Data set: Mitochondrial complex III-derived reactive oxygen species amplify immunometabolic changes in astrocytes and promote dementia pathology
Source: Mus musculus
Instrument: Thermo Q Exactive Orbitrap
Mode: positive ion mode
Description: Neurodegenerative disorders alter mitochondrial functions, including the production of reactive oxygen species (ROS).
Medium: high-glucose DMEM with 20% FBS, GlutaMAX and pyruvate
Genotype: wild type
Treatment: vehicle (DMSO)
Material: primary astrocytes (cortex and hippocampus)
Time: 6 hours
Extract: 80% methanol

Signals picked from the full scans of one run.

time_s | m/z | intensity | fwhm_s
115 | 232.119 | 1.0e5 | 10
115 | 164.082 | 1.0e5 | 15
115 | 206.103 | 9.7e4 | 14
115 | 130.097 | 9.7e4 | 14
115 | 148.087 | 9.1e4 | 90
115 | 194.103 | 9.0e4 | 28
115 | 358.222 | 8.7e4 | 22
115 | 176.093 | 8.3e4 | 27
115 | 182.092 | 8.2e4 | 56
115 | 208.119 | 8.1e4 | 16
115 | 169.108 | 7.9e4 | 39
115 | 218.103 | 7.2e4 | 13
115 | 161.082 | 7.2e4 | 34
115 | 142.061 | 7.1e4 | 101
115 | 177.113 | 6.9e4 | 30
115 | 236.114 | 6.5e4 | 13
115 | 188.093 | 6.1e4 | 42
115 | 485.358 | 5.9e4 | 10
115 | 194.092 | 5.8e4 | 15
115 | 192.124 | 5.6e4 | 11
115 | 124.050 | 5.3e4 | 17
115 | 197.103 | 5.1e4 | 29
115 | 203.103 | 5.1e4 | 12
115 | 259.169 | 4.0e4 | 11
116 | 330.245 | 1.8e5 | 17
116 | 675.542 | 1.7e5 | 14
116 | 323.185 | 1.2e5 | 13
116 | 356.261 | 1.2e5 | 18
116 | 178.108 | 7.4e4 | 21
116 | 121.076 | 6.2e4 | 144
116 | 171.095 | 4.5e4 | 12
116 | 358.277 | 4.2e4 | 11
117 | 442.316 | 1.2e5 | 13
117 | 230.175 | 8.0e4 | 10
117 | 445.245 | 5.4e4 | 16
117 | 572.335 | 4.5e4 | 13
117 | 167.081 | 4.3e4 | 75
117 | 430.280 | 4.0e4 | 15
119 | 384.295 | 2.5e5 | 16
119 | 213.148 | 5.4e4 | 16
119 | 429.248 | 4.3e4 | 10
119 | 126.128 | 4.2e4 | 75
119 | 126.091 | 4.0e4 | 77
120 | 309.159 | 1.7e5 | 11
120 | 288.253 | 1.1e5 | 20
120 | 172.169 | 9.5e4 | 17
120 | 367.268 | 7.7e4 | 12
120 | 134.071 | 7.4e4 | 222
120 | 178.122 | 5.4e4 | 77
120 | 118.065 | 4.5e4 | 15
120 | 454.388 | 4.3e4 | 21
120 | 195.138 | 3.9e4 | 12
121 | 309.227 | 3.2e5 | 13
121 | 228.195 | 2.5e5 | 17
121 | 326.253 | 2.1e5 | 13
121 | 554.287 | 7.4e4 | 18
121 | 308.206 | 6.5e4 | 12
121 | 269.099 | 5.5e4 | 16
121 | 466.175 | 5.3e4 | 10
121 | 143.118 | 4.9e4 | 33
121 | 725.556 | 4.3e4 | 10
122 | 291.180 | 1.4e5 | 11
122 | 207.159 | 7.4e4 | 13
122 | 419.240 | 7.0e4 | 20
122 | 123.080 | 6.8e4 | 18
122 | 185.165 | 4.8e4 | 77
122 | 313.237 | 3.9e4 | 9
124 | 572.370 | 1.6e5 | 20
124 | 218.154 | 5.4e4 | 10
124 | 531.291 | 5.3e4 | 21
124 | 336.237 | 4.8e4 | 9
124 | 556.303 | 4.6e4 | 20
125 | 251.185 | 3.5e5 | 11
125 | 170.129 | 8.7e4 | 36
125 | 696.437 | 6.6e4 | 20
125 | 83.058 | 6.5e4 | 30
125 | 330.263 | 5.8e4 | 15
125 | 194.997 | 4.2e4 | 10
126 | 570.355 | 2.0e5 | 21
126 | 449.346 | 7.6e4 | 21
126 | 285.094 | 5.5e4 | 12
127 | 508.376 | 2.4e5 | 23
127 | 530.287 | 1.7e5 | 20
127 | 652.410 | 1.4e5 | 17
127 | 506.360 | 1.3e5 | 22
127 | 230.211 | 7.6e4 | 11
127 | 379.248 | 5.2e4 | 20
127 | 357.235 | 4.2e4 | 9
127 | 368.352 | 4.1e4 | 14
128 | 564.358 | 3.0e5 | 15
128 | 608.384 | 2.1e5 | 16
128 | 428.374 | 1.9e5 | 23
128 | 288.289 | 1.1e5 | 26
128 | 550.386 | 9.7e4 | 22
128 | 450.358 | 7.2e4 | 20
128 | 538.386 | 6.2e4 | 18
128 | 548.371 | 4.4e4 | 16
128 | 127.050 | 4.0e4 | 85
130 | 546.354 | 3.6e5 | 21
130 | 448.341 | 2.6e5 | 21
130 | 494.360 | 1.4e5 | 25
130 | 414.357 | 6.2e4 | 22
130 | 573.374 | 6.0e4 | 19
130 | 302.232 | 4.3e4 | 15
130 | 536.371 | 4.2e4 | 21
130 | 542.322 | 3.9e4 | 16
131 | 520.336 | 3.9e5 | 19
131 | 332.331 | 3.4e5 | 25
131 | 480.344 | 3.3e5 | 22
131 | 568.339 | 1.8e5 | 21
131 | 424.341 | 1.4e5 | 21
131 | 434.339 | 1.0e5 | 20
131 | 446.325 | 8.1e4 | 16
131 | 566.321 | 6.1e4 | 14
131 | 290.268 | 4.8e4 | 16
131 | 501.335 | 4.8e4 | 14
131 | 436.355 | 4.3e4 | 19
132 | 476.306 | 3.9e5 | 14
132 | 510.355 | 2.4e5 | 21
132 | 216.196 | 1.5e5 | 10
132 | 412.341 | 8.1e4 | 17
132 | 386.326 | 7.8e4 | 24
132 | 530.323 | 7.3e4 | 17
132 | 422.326 | 5.5e4 | 19
133 | 432.280 | 3.5e5 | 12
133 | 246.152 | 9.9e4 | 12
133 | 528.309 | 6.3e4 | 22
133 | 172.133 | 4.3e4 | 30
135 | 518.321 | 3.8e5 | 19
135 | 466.329 | 2.1e5 | 24
135 | 193.143 | 2.0e5 | 10
135 | 396.310 | 1.2e5 | 16
135 | 526.292 | 1.1e5 | 21
135 | 534.295 | 5.6e4 | 16
135 | 499.348 | 4.1e4 | 19
136 | 274.273 | 2.1e5 | 19
136 | 394.295 | 1.6e5 | 18
136 | 508.339 | 1.5e5 | 19
136 | 369.079 | 1.2e5 | 11
136 | 482.360 | 1.0e5 | 16
137 | 388.253 | 2.9e5 | 13
137 | 210.170 | 4.7e4 | 9
137 | 516.305 | 4.1e4 | 16
138 | 372.310 | 3.6e5 | 19
138 | 344.227 | 2.9e5 | 11
138 | 498.345 | 2.7e5 | 23
138 | 482.324 | 2.6e5 | 21
138 | 300.289 | 2.6e5 | 25
138 | 502.292 | 2.5e5 | 23
138 | 464.313 | 1.2e5 | 21
138 | 519.325 | 9.8e4 | 24
138 | 218.128 | 9.1e4 | 11
138 | 230.247 | 6.9e4 | 16
138 | 298.274 | 4.8e4 | 27
138 | 438.320 | 4.3e4 | 20
140 | 438.297 | 1.6e5 | 25
140 | 90.091 | 5.8e4 | 42
140 | 175.119 | 4.2e4 | 79
140 | 452.313 | 4.1e4 | 20
141 | 370.295 | 2.6e5 | 18
141 | 480.308 | 1.5e5 | 20
141 | 304.299 | 1.2e5 | 28
141 | 442.352 | 9.2e4 | 20
142 | 205.097 | 6.4e4 | 11
142 | 272.258 | 4.1e4 | 48
143 | 468.308 | 2.4e5 | 23
143 | 283.175 | 8.5e4 | 10
143 | 246.242 | 7.2e4 | 20
143 | 282.279 | 7.1e4 | 27
143 | 368.279 | 5.4e4 | 18
143 | 202.122 | 3.9e4 | 75
145 | 300.201 | 2.4e5 | 10
145 | 279.091 | 3.9e4 | 17
146 | 416.336 | 5.2e4 | 24
146 | 204.113 | 4.7e4 | 10
147 | 454.292 | 8.1e4 | 27
147 | 414.321 | 6.1e4 | 24
147 | 343.295 | 5.6e4 | 20
147 | 207.081 | 4.9e4 | 15
148 | 344.279 | 9.9e4 | 20
150 | 272.131 | 1.0e5 | 14
150 | 100.112 | 7.0e4 | 45
151 | 239.148 | 3.4e5 | 10
151 | 256.175 | 2.1e5 | 10
151 | 342.263 | 4.1e4 | 22
154 | 100.076 | 4.7e5 | 19
154 | 348.325 | 4.3e4 | 28
155 | 331.204 | 3.2e5 | 13
155 | 389.257 | 4.7e4 | 13
155 | 174.149 | 4.5e4 | 14
158 | 85.076 | 4.0e5 | 5
158 | 500.303 | 1.0e5 | 19
158 | 238.027 | 7.6e4 | 5
159 | 464.282 | 1.1e5 | 19
159 | 482.293 | 6.4e4 | 18
159 | 388.305 | 4.8e4 | 21
160 | 212.149 | 1.2e5 | 9
160 | 217.104 | 9.1e4 | 10
160 | 240.180 | 9.1e4 | 10
160 | 386.289 | 8.9e4 | 20
160 | 522.286 | 6.5e4 | 18
160 | 316.248 | 4.0e4 | 19
161 | 517.330 | 2.8e5 | 19
163 | 138.091 | 6.3e4 | 21
164 | 104.107 | 1.1e5 | 60
164 | 207.017 | 5.6e4 | 72
164 | 172.096 | 5.4e4 | 17
165 | 239.079 | 5.4e4 | 9
167 | 317.189 | 4.4e4 | 10
167 | 86.024 | 4.3e4 | 58
168 | 190.143 | 8.7e4 | 12
171 | 320.294 | 1.7e5 | 21
171 | 353.047 | 1.2e5 | 10
173 | 360.274 | 8.2e4 | 9
173 | 267.145 | 4.7e4 | 10
173 | 83.063 | 4.1e4 | 23
174 | 168.123 | 1.8e5 | 5
174 | 266.172 | 1.5e5 | 7
174 | 302.243 | 1.4e5 | 7
174 | 288.216 | 1.4e5 | 7
174 | 173.078 | 1.1e5 | 5
174 | 358.258 | 7.4e4 | 8
174 | 231.124 | 5.2e4 | 71
174 | 169.133 | 4.6e4 | 10
176 | 450.321 | 1.9e5 | 12
176 | 432.310 | 1.2e5 | 13
176 | 467.347 | 8.5e4 | 12
176 | 286.201 | 7.4e4 | 7
176 | 414.299 | 5.8e4 | 18
176 | 472.303 | 5.4e4 | 9
177 | 197.001 | 2.4e5 | 18
177 | 129.102 | 1.3e5 | 39
177 | 274.201 | 5.4e4 | 12
178 | 112.087 | 4.0e5 | 8
178 | 137.082 | 3.2e5 | 9
178 | 217.119 | 2.1e5 | 7
178 | 219.099 | 1.8e5 | 7
178 | 154.097 | 1.8e5 | 10
178 | 163.098 | 1.7e5 | 12
178 | 149.082 | 1.6e5 | 12
178 | 193.108 | 1.3e5 | 8
178 | 178.108 | 1.3e5 | 8
178 | 220.119 | 1.3e5 | 7
178 | 202.108 | 1.3e5 | 8
178 | 175.098 | 1.2e5 | 12
178 | 139.098 | 1.2e5 | 8
178 | 181.108 | 1.2e5 | 7
178 | 190.108 | 1.1e5 | 9
178 | 130.097 | 1.1e5 | 8
178 | 194.103 | 1.1e5 | 7
178 | 155.092 | 1.1e5 | 8
178 | 123.066 | 1.1e5 | 9
178 | 167.092 | 1.1e5 | 9
178 | 169.108 | 1.0e5 | 7
178 | 208.119 | 1.0e5 | 7
178 | 126.102 | 9.6e4 | 7
178 | 206.103 | 9.4e4 | 7
178 | 150.102 | 9.2e4 | 12
178 | 177.113 | 9.0e4 | 9
178 | 168.113 | 8.8e4 | 9
178 | 165.077 | 8.7e4 | 12
178 | 332.242 | 8.3e4 | 9
178 | 170.092 | 8.3e4 | 9
178 | 141.077 | 8.2e4 | 9
178 | 182.092 | 8.0e4 | 13
178 | 192.124 | 7.9e4 | 7
178 | 232.119 | 7.7e4 | 8
178 | 205.108 | 7.6e4 | 13
178 | 195.087 | 7.2e4 | 12
178 | 223.119 | 7.1e4 | 7
178 | 216.124 | 7.0e4 | 9
178 | 184.108 | 6.9e4 | 12
178 | 247.130 | 6.8e4 | 5
178 | 166.108 | 6.8e4 | 7
178 | 176.093 | 6.8e4 | 10
178 | 116.082 | 6.8e4 | 8
178 | 234.134 | 6.7e4 | 8
178 | 231.135 | 6.2e4 | 5
178 | 209.103 | 6.2e4 | 9
178 | 191.092 | 6.1e4 | 14
178 | 218.103 | 6.0e4 | 9
178 | 197.103 | 5.9e4 | 9
178 | 259.129 | 5.8e4 | 9
178 | 256.130 | 5.5e4 | 8
178 | 222.135 | 5.5e4 | 8
178 | 230.175 | 5.4e4 | 9
178 | 229.119 | 5.4e4 | 8
178 | 203.104 | 5.2e4 | 7
178 | 196.108 | 5.2e4 | 14
178 | 233.114 | 5.2e4 | 7
178 | 113.082 | 5.1e4 | 4
178 | 187.097 | 5.1e4 | 10
178 | 245.114 | 5.0e4 | 5
178 | 183.124 | 4.9e4 | 7
178 | 180.113 | 4.9e4 | 10
178 | 221.103 | 4.8e4 | 8
178 | 180.088 | 4.7e4 | 7
178 | 196.119 | 4.6e4 | 5
178 | 270.145 | 4.5e4 | 5
178 | 243.135 | 4.5e4 | 9
178 | 248.114 | 4.4e4 | 5
178 | 273.145 | 4.4e4 | 5
178 | 235.130 | 4.4e4 | 8
178 | 261.145 | 4.4e4 | 7
178 | 221.114 | 4.4e4 | 5
178 | 144.113 | 4.3e4 | 8
178 | 153.113 | 4.3e4 | 10
178 | 250.129 | 4.2e4 | 9
178 | 192.088 | 4.2e4 | 5
178 | 158.092 | 4.2e4 | 18
178 | 174.077 | 4.1e4 | 10
178 | 150.066 | 4.0e4 | 67
178 | 262.129 | 4.0e4 | 10
178 | 211.119 | 4.0e4 | 7
178 | 182.103 | 4.0e4 | 5
178 | 236.114 | 3.9e4 | 9
178 | 274.141 | 3.9e4 | 5
180 | 224.088 | 5.7e4 | 44
180 | 199.001 | 4.6e4 | 45
180 | 194.997 | 4.5e4 | 55
182 | 225.072 | 6.9e4 | 24
184 | 146.019 | 3.9e4 | 59
185 | 114.558 | 3.9e4 | 32
186 | 79.019 | 4.2e5 | 6
186 | 79.017 | 2.6e5 | 18
187 | 228.232 | 4.2e4 | 87
189 | 533.325 | 4.2e4 | 29
189 | 373.321 | 4.2e4 | 11
191 | 79.028 | 2.5e5 | 15
191 | 79.014 | 1.1e5 | 8
191 | 120.052 | 6.3e4 | 13
191 | 120.055 | 6.2e4 | 5
191 | 241.203 | 4.4e4 | 11
191 | 75.055 | 3.8e4 | 14
192 | 239.025 | 1.6e5 | 16
192 | 184.060 | 6.7e4 | 23
192 | 243.014 | 3.9e4 | 10
194 | 79.025 | 1.8e5 | 25
194 | 79.015 | 1.4e5 | 9
194 | 179.063 | 4.4e4 | 73
195 | 96.048 | 4.0e5 | 21
195 | 243.064 | 2.3e5 | 19
195 | 101.003 | 6.4e4 | 16
195 | 107.967 | 5.3e4 | 74
195 | 117.102 | 5.0e4 | 14
195 | 121.045 | 4.6e4 | 19
195 | 133.063 | 4.2e4 | 11
196 | 203.038 | 9.6e4 | 23
197 | 204.036 | 1.2e5 | 21
197 | 123.050 | 7.7e4 | 8
197 | 136.021 | 4.3e4 | 81
197 | 158.034 | 4.1e4 | 9
197 | 276.069 | 3.9e4 | 6
199 | 121.047 | 8.0e4 | 23
199 | 112.539 | 6.6e4 | 20
199 | 96.064 | 5.8e4 | 233
199 | 233.988 | 4.7e4 | 8
199 | 230.247 | 4.0e4 | 31
200 | 137.082 | 1.5e5 | 10
200 | 164.082 | 1.1e5 | 28
200 | 89.071 | 4.8e4 | 94
201 | 123.050 | 9.1e4 | 9
201 | 123.060 | 8.8e4 | 19
201 | 123.059 | 8.4e4 | 24
201 | 119.060 | 5.9e4 | 18
201 | 111.066 | 4.0e4 | 157
202 | 120.065 | 5.3e4 | 126
204 | 94.032 | 3.0e5 | 59
204 | 145.097 | 2.3e5 | 5
204 | 126.102 | 1.9e5 | 5
204 | 124.052 | 9.4e4 | 20
204 | 153.113 | 8.6e4 | 8
204 | 130.097 | 7.8e4 | 6
204 | 135.066 | 6.5e4 | 187
204 | 119.082 | 3.9e4 | 5
204 | 164.093 | 3.9e4 | 5
205 | 120.055 | 8.8e4 | 14
205 | 79.003 | 7.7e4 | 11
205 | 217.119 | 7.4e4 | 6
206 | 123.051 | 9.3e4 | 14
206 | 123.091 | 4.8e4 | 110
206 | 79.041 | 4.2e4 | 9
207 | 175.034 | 3.9e4 | 18
211 | 336.289 | 4.2e4 | 41
218 | 128.143 | 4.1e4 | 157
219 | 150.058 | 4.5e4 | 19
219 | 136.112 | 4.3e4 | 187
220 | 137.082 | 1.8e5 | 35
220 | 217.119 | 1.4e5 | 5
220 | 193.108 | 8.2e4 | 32
220 | 219.099 | 8.0e4 | 9
220 | 139.098 | 7.0e4 | 39
220 | 174.077 | 5.0e4 | 8
224 | 167.092 | 1.9e5 | 26
224 | 207.081 | 7.7e4 | 49
224 | 209.103 | 4.6e4 | 35
225 | 155.092 | 5.8e4 | 32
228 | 260.185 | 2.0e5 | 46
229 | 175.098 | 9.7e4 | 31
229 | 220.119 | 6.8e4 | 31
